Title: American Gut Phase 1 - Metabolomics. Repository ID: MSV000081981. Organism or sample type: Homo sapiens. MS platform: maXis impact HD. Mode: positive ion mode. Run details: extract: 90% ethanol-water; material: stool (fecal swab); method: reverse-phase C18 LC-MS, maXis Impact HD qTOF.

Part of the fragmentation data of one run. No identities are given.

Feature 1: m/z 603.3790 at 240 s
strong (>30%): 215.1283 603.3798
medium (5-30%): 133.0851 216.1305 259.1549 303.1788 347.2054 567.3381 585.3443 586.3491

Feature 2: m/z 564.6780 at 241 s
strong (>30%): 89.0587 102.0654 124.0806 133.0864 155.1022 177.1118
medium (5-30%): 131.0715 188.1028 221.1429 250.1423

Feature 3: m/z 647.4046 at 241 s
strong (>30%): 215.1280 647.4053
medium (5-30%): 89.0603 133.0865 216.1327 259.1568 303.1798 611.3643 629.3700 630.3726

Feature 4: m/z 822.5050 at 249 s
strong (>30%): 215.1284 822.5107
medium (5-30%): 89.0606 133.0856 177.1122 197.1194 216.1323 241.1460 259.1546 303.1780

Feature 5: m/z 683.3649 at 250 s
strong (>30%): 192.1025 194.1174 266.1031 303.1714 391.1835
medium (5-30%): 126.0930 204.1003 267.1065 293.1901 329.1853

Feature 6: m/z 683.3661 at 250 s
strong (>30%): 194.1183 266.1025 303.1693 391.1858
medium (5-30%): 192.1024 204.1006 220.0985 293.1865 319.1985 683.3725

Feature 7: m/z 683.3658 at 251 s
strong (>30%): 266.1022 293.1870 303.1698 391.1870
medium (5-30%): 194.1167 220.0979 267.1049 319.1997 392.1925 683.3593

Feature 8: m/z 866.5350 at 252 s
strong (>30%): 215.1266 216.1317 866.5331
medium (5-30%): 89.0580 171.1007 177.1091 241.1504 303.1786 371.1573 849.4954

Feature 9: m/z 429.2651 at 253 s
strong (>30%): 414.2951 427.2629 429.2592
medium (5-30%): 91.0561 136.1132 215.1257 271.2021 314.1266 378.1375 427.1941

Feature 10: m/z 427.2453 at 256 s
strong (>30%): 427.2457
medium (5-30%): 133.0809 180.1020 425.1959
weak (<5%): 161.1307 179.0998 239.1849 343.1709 373.2675 425.2422

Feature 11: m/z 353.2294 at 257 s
strong (>30%): 353.2323
medium (5-30%): 121.1017 126.0187 159.1161 179.0616 226.0900 293.1268 322.6880 329.8935 351.2154

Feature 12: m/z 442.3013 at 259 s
strong (>30%): 143.1062 425.2789
medium (5-30%): 144.1073 177.0574 275.1747 399.1467 422.1689 442.3015
weak (<5%): 381.2492 426.2804

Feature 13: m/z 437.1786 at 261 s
strong (>30%): 437.1784
medium (5-30%): 81.0723 131.0847 145.0997 157.1020 159.0807 235.1325 377.1557 378.1601 435.1743

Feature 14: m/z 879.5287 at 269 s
strong (>30%): 353.2466 357.2782 389.2679 407.2793
medium (5-30%): 243.1371 354.2513 369.2401 371.2574 405.2635 408.2845

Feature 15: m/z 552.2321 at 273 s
strong (>30%): 395.2260 413.2337 493.1972 511.2056 529.2123
medium (5-30%): 414.2417 431.2418 494.1974 531.2107 549.3661

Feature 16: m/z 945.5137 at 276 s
strong (>30%): 357.2795
medium (5-30%): 215.1772 339.2720 358.2854 359.2832 375.2919 767.5792 847.5374
weak (<5%): 275.1998 768.5852

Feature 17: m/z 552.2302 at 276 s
strong (>30%): 413.2402 529.2145
medium (5-30%): 395.2250 414.2398 431.2478 493.1986 511.2047 530.2313 547.2267 550.6448

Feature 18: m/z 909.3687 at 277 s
strong (>30%): 909.3751
medium (5-30%): 169.1294 237.0772 357.2814 378.3055 414.2586 419.3078 658.2510 702.2454 907.4601

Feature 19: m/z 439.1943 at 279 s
strong (>30%): 439.1901
medium (5-30%): 135.1123 163.0423 203.1625 231.1411 237.1414 319.1530 379.1727 401.3134 437.2421

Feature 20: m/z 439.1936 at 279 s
strong (>30%): 439.1987
medium (5-30%): 144.1166 177.1229 225.1818 319.1581 367.1855 379.1749 385.3041 397.2823 402.2317

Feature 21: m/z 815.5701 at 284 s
strong (>30%): 355.2638 373.2739
medium (5-30%): 353.2482 356.2682 371.2572 372.2604 374.2760 799.5748 815.5673
weak (<5%): 391.2874

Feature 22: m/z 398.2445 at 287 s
strong (>30%): 142.0257
medium (5-30%): 91.0542 255.2149 256.2223 328.9049 396.1743 398.2473
weak (<5%): 203.1849 356.7233 396.7383

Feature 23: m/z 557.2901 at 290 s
strong (>30%): 557.2913
medium (5-30%): 131.0672 143.1087 175.1311 358.1909 411.2183 506.3414 535.7593 538.2937 555.2280

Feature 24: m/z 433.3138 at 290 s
strong (>30%): 414.2977 415.3002
medium (5-30%): 76.0362 149.1303 175.1460 201.1631 339.2661 340.2769 416.3070 431.2760

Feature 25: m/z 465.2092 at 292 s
strong (>30%): 465.2131
medium (5-30%): 89.0576 119.0827 123.0829 133.0850 149.1338 285.1481 405.1868 412.2850 430.2996

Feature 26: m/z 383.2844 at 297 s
strong (>30%): 171.1381
medium (5-30%): 172.1416 365.2522
weak (<5%): 133.0850 173.1425 366.2544 383.2855

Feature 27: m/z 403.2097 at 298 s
strong (>30%): 401.2160 403.2101
medium (5-30%): 239.1810 343.1170 344.1478 351.2324 366.3015 401.2647 401.3007 401.3367

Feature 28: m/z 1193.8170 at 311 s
strong (>30%): 413.2663 803.5421
medium (5-30%): 414.2704 415.2689 804.5433
weak (<5%): 431.2853 696.3149 802.5427 805.5530 806.5543

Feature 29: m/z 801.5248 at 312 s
strong (>30%): 411.2503
medium (5-30%): 412.2537 413.2637
weak (<5%): 391.2857 407.2944 412.2072 414.2706 429.2621 799.5119 801.5316

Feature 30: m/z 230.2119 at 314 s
strong (>30%): 202.2170 230.2129
medium (5-30%): 85.1005 90.0528 203.2167 212.1990 213.2038
weak (<5%): 86.0588 202.1743 223.1160

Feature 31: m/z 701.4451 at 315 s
strong (>30%): 389.2702 390.2726
medium (5-30%): 159.1164 163.1087 199.1683 353.2466 355.2687 371.2621 372.2602 699.3343

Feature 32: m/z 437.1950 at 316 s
strong (>30%): 437.1916
medium (5-30%): 101.0605
weak (<5%): 95.0870 119.0899 303.1236 412.1216 412.1986 429.1862 430.1228 435.2388

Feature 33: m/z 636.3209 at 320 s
strong (>30%): 199.1474 259.1702 559.2752 560.2758
medium (5-30%): 117.0694 119.0865 157.1001 579.2910 633.3828 636.3268

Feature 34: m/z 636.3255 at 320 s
strong (>30%): 199.1482 557.2955 559.2682 579.2778
medium (5-30%): 129.0667 133.0841 259.1666 459.2371 519.2595 558.2784

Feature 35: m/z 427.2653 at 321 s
strong (>30%): 285.2429
medium (5-30%): 254.2473 286.2438 408.2553 424.2365 425.2479 427.2637
weak (<5%): 142.0254 229.2148 234.1713

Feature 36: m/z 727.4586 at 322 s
strong (>30%): 415.2816
medium (5-30%): 177.1131 335.1631 357.2813 358.2817 416.2873 417.2890 433.2898 665.3219 725.3362

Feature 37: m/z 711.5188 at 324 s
strong (>30%): 357.2775
medium (5-30%): 261.1862 319.2256 339.2719 358.2798 375.2881 709.4333
weak (<5%): 201.1637 221.1534 359.2844

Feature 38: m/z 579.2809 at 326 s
strong (>30%): 519.2549 579.2751
medium (5-30%): 131.0916 157.1002 400.2211 431.2404 460.2354 461.2418 502.3080 577.3597

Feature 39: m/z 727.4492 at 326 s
strong (>30%): 415.2835
medium (5-30%): 357.2787 358.2820 416.2833 433.2930 725.3292
weak (<5%): 221.1475 413.2657 434.2960 665.3086

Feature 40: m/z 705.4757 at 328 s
strong (>30%): 355.2627 357.2785 373.2743
medium (5-30%): 337.2525 338.2553 356.2662 358.2835 374.2769 375.2914
weak (<5%): 161.1294

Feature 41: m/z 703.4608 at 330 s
strong (>30%): 355.2632 373.2746
medium (5-30%): 319.2384 337.2532 338.2536 356.2641 357.2783 358.2818 374.2739
weak (<5%): 225.1630

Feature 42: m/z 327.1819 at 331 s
strong (>30%): 327.1785
medium (5-30%): 199.0464 325.1974
weak (<5%): 147.1231 171.0096 175.1385 211.2008 288.1334 318.1788 325.1636

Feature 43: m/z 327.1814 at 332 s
strong (>30%): 327.1794
medium (5-30%): 131.0914 149.1346 151.1367 185.0232 189.2155 286.9743 291.1610 303.2292 325.2433

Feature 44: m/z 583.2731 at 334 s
strong (>30%): 581.2911 583.2676
medium (5-30%): 131.0864 171.1359 201.1647 401.2257 461.2480 463.2314 521.2678 523.2554

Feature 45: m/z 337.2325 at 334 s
strong (>30%): 337.2361
medium (5-30%): 95.0857 125.0214 171.1356 193.1073 199.0646 249.2317 318.2830 320.2519 335.2131

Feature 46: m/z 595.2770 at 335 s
strong (>30%): 595.2719
medium (5-30%): 84.0808 145.1001 295.1736 323.2657 415.2161 467.2000 535.2505 554.0928 592.3318

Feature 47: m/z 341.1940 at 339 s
strong (>30%): 341.1919
medium (5-30%): 93.0769 339.2502
weak (<5%): 97.0999 115.0610 153.0718 269.1869 269.2091 317.1897 339.1826

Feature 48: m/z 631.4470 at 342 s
strong (>30%): 199.1693
medium (5-30%): 89.0597 133.0863 200.1729 613.4169 631.4453
weak (<5%): 177.1125 331.2486 614.4157 615.4272

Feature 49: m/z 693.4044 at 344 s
strong (>30%): 693.4044
medium (5-30%): 171.1340 200.1693 349.1771 371.1596 385.2231 407.1884 595.3439 690.4595 691.4618

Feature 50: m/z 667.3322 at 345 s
strong (>30%): 607.3146 667.3356
medium (5-30%): 117.0686 228.1858 287.2011 359.2286 547.2949 549.2687 665.3135 665.3644

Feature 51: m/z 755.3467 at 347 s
strong (>30%): 753.3682 755.3510
medium (5-30%): 455.2406 515.2603 573.3096 635.3207 693.3418 694.3453 695.3220 752.4061

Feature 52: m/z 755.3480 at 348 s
strong (>30%): 753.3622 755.3481
medium (5-30%): 225.1637 513.2863 515.2606 575.2734 633.3324 635.3042 693.3516 695.3301

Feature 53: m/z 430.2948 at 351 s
strong (>30%): 355.2585 430.2968
medium (5-30%): 121.1024 123.1171 131.0835 160.1243 161.1313 215.1878 235.2029 309.2555

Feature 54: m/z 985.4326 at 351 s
strong (>30%): 985.4309
medium (5-30%): 169.1019 371.1634 385.1880 423.2498 745.3422 923.4382 925.4066 981.4485 983.4363

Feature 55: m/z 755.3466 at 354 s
strong (>30%): 753.4968 755.3500
medium (5-30%): 171.1368 253.1960 575.2800 635.3121 695.3289 696.3254 753.3701
weak (<5%): 693.3337

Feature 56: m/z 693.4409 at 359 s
strong (>30%): 693.4421
medium (5-30%): 173.1352 395.2579 517.2746 575.3174 577.3022 615.3251 637.3206 690.4617 691.4614

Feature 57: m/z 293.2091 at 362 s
strong (>30%): 293.2104
medium (5-30%): 79.0550 111.0852 129.0716 135.1176 158.9379 190.1387 277.2215
weak (<5%): 109.1033 245.1297

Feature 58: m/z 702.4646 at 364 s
strong (>30%): 133.0843 199.1687 699.3375 702.4670
medium (5-30%): 147.1175 159.1170 227.2023 387.2552 639.3304 700.4345

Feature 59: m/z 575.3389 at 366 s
strong (>30%): 575.3392
medium (5-30%): 89.0597 133.0851 146.0893 155.0992
weak (<5%): 175.0912 221.1436 385.2253 573.3401 573.3640

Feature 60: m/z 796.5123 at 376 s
strong (>30%): 796.5120
weak (<5%): 133.0856 227.1991 595.3289 792.5635 793.4776 793.5620 793.9811 794.4776

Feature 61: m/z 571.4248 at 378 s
strong (>30%): 227.2008
medium (5-30%): 228.2043 553.3951 554.3975 571.4255
weak (<5%): 89.0592 133.0853 177.1119 229.2083 375.2002

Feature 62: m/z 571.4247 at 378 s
strong (>30%): 227.2008
medium (5-30%): 228.2043 553.3949 554.3989 571.4246
weak (<5%): 89.0594 133.0856 177.1120 229.2066 359.2803

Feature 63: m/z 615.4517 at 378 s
strong (>30%): 227.2008
medium (5-30%): 228.2041 597.4210 615.4507
weak (<5%): 89.0594 133.0855 177.1128 419.2264 553.3950 598.4244

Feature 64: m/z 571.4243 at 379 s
strong (>30%): 227.2008
medium (5-30%): 228.2040 553.3954 571.4241
weak (<5%): 89.0593 133.0861 177.1108 229.2062 509.3677 554.3999

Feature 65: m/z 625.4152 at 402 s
strong (>30%): 622.0291
medium (5-30%): 227.2012 228.2027 540.0041 623.0320
weak (<5%): 331.9539 393.9722 413.9788 477.9894 558.0152

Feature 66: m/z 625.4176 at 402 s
strong (>30%): 622.0293
medium (5-30%): 227.2004 540.0070 623.0309
weak (<5%): 228.2066 245.9351 287.9458 331.9546 455.9875 558.0200

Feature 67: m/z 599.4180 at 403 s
strong (>30%): 227.2004
medium (5-30%): 89.0592 228.2042 599.4200
weak (<5%): 133.0841 177.1144 229.2073 403.1936 553.3893 581.3950

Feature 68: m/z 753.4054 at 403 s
strong (>30%): 753.4045
medium (5-30%): 453.2989 513.3185 573.3380 633.3629 693.3818 749.4636 750.4702 751.4263 751.4796

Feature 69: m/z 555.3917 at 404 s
strong (>30%): 227.2006
medium (5-30%): 228.2052 255.2313 555.3899
weak (<5%): 133.0863 229.2102 256.2357 509.3660 553.3007 553.3362

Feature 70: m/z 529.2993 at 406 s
strong (>30%): 255.2317 529.2984
medium (5-30%): 89.0583 227.1998 256.2356 457.2726
weak (<5%): 133.0846 275.1126 315.2193 526.3569

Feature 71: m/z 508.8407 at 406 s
strong (>30%): 227.2006 255.2316
medium (5-30%): 89.0596 228.2033 256.2374
weak (<5%): 133.0850 465.3408 500.3308 500.8273 507.2904

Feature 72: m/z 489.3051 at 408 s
strong (>30%): 255.2316 489.3037
medium (5-30%): 89.0593 227.1999 256.2374 486.2830 487.3246 487.3599
weak (<5%): 211.2077 487.2803

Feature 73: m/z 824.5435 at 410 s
strong (>30%): 824.5434
weak (<5%): 255.2321 256.2354 595.3289 820.5887

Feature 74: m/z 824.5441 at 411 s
strong (>30%): 824.5433
weak (<5%): 255.2321 256.2338 595.3302 820.5884

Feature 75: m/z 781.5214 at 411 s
strong (>30%): 779.5136
medium (5-30%): 781.5209
weak (<5%): 551.3040

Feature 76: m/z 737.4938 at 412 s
strong (>30%): 735.4879
medium (5-30%): 737.4939
weak (<5%): 507.2765

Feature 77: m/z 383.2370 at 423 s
strong (>30%): 383.2375
medium (5-30%): 165.0934 381.2242
weak (<5%): 100.0784 226.9854 245.2313 259.2422 292.0541 323.2529 362.8990

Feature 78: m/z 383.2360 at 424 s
strong (>30%): 87.0454 109.1009 119.0931 127.1095 175.0937 282.1446 321.1682 338.3361 339.1422 381.2221

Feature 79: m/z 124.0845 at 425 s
strong (>30%): 124.0864
medium (5-30%): 107.0616
weak (<5%): 112.0094

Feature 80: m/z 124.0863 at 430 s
strong (>30%): 124.0861
weak (<5%): 79.0588 108.0755 113.9664

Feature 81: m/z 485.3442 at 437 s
strong (>30%): 485.3461
medium (5-30%): 227.1983
weak (<5%): 85.1001 107.0822 155.0927 270.8533 325.2780 464.3466 482.3364 483.3393

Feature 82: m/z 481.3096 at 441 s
strong (>30%): 283.2636 481.3069
medium (5-30%): 89.0602 133.0858 284.2666
weak (<5%): 87.0442 124.0812 177.1112 221.1394 239.2360

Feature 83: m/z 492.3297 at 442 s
strong (>30%): 283.2630
medium (5-30%): 89.0582 133.0850 177.1126 239.2366 255.2308 284.2657
weak (<5%): 166.0878 188.1026 256.2311

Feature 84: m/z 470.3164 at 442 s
strong (>30%): 283.2636
medium (5-30%): 89.0586 177.1112 239.2433 284.2644 470.3151
weak (<5%): 133.0889 144.0772 211.1177 329.2347

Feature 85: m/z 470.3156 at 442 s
strong (>30%): 283.2641
medium (5-30%): 89.0589 133.0875 166.0915 188.1034 239.2375 284.2684 470.3175
weak (<5%): 240.2421 283.2245

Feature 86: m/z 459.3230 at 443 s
strong (>30%): 283.2623
medium (5-30%): 89.0600 133.0851 177.1115 221.1398 284.2653
weak (<5%): 80.0521 87.0433 102.0666 239.2364

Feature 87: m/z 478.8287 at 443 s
strong (>30%): 283.2635
medium (5-30%): 89.0603 133.0840 177.1107 239.2373 255.2415 284.2661
weak (<5%): 210.1219 232.1268 470.3226

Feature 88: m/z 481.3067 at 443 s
strong (>30%): 481.3080
medium (5-30%): 283.2635
weak (<5%): 85.0997 87.0434 89.0576 95.0870 133.0847 177.1112 256.2339 284.2654

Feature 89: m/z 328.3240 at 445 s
strong (>30%): 328.3192
medium (5-30%): 92.0573 95.0856 97.1001 200.8589 254.1811 267.2899 280.2848 311.2661 312.2997

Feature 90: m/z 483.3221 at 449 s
strong (>30%): 89.0571 309.2787
medium (5-30%): 98.9822 133.0880 149.1312 188.1040 209.0163 310.2809 311.2496 481.3221

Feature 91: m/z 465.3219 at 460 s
strong (>30%): 465.3161
medium (5-30%): 177.1119 231.2060 299.0652 332.2633 345.3185 405.2085 405.3139 406.3011 425.8660

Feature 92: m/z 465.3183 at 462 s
strong (>30%): 465.3211
medium (5-30%): 85.1006 144.0816 148.0279 166.0891 195.1228 254.1292 298.2859 346.2775 405.2950

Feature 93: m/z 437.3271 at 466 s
strong (>30%): 98.9834 437.3240
medium (5-30%): 80.9764 137.0570 153.1248 159.0898 160.0765 177.1036 322.7492 381.3025

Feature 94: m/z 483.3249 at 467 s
strong (>30%): 481.3499 483.3284
medium (5-30%): 274.3132
weak (<5%): 145.0897 146.0938 225.1816 227.1851 313.2777 362.3114 421.3525

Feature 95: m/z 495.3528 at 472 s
strong (>30%): 133.0868 311.2943
medium (5-30%): 87.0430 89.0592 177.1120 221.1384 312.2982
weak (<5%): 155.0994 175.0938 267.2665

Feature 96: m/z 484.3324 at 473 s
strong (>30%): 311.2942 312.2986
medium (5-30%): 83.0848 89.0594 173.1609 188.1060 210.1145 267.2657 377.2165 481.2726

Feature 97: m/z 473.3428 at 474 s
strong (>30%): 311.2946
medium (5-30%): 89.0601 117.0916 133.0847 155.1017 177.1117 283.2613 312.2966 470.3472
weak (<5%): 81.0717

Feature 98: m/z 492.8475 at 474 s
strong (>30%): 311.2948
medium (5-30%): 89.0590 133.0855 177.1111 312.2982
weak (<5%): 134.0911 155.0966 221.1380 297.2779 311.2392

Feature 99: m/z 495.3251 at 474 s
strong (>30%): 311.2951 495.3232
medium (5-30%): 89.0587 133.0853 177.1119 312.2974
weak (<5%): 87.0429 102.0679 221.1401 313.3033

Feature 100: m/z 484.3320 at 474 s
strong (>30%): 311.2930
medium (5-30%): 89.0590 166.0903 267.2643 312.2973
weak (<5%): 111.1180 133.0891 232.1349 254.1401 313.3006
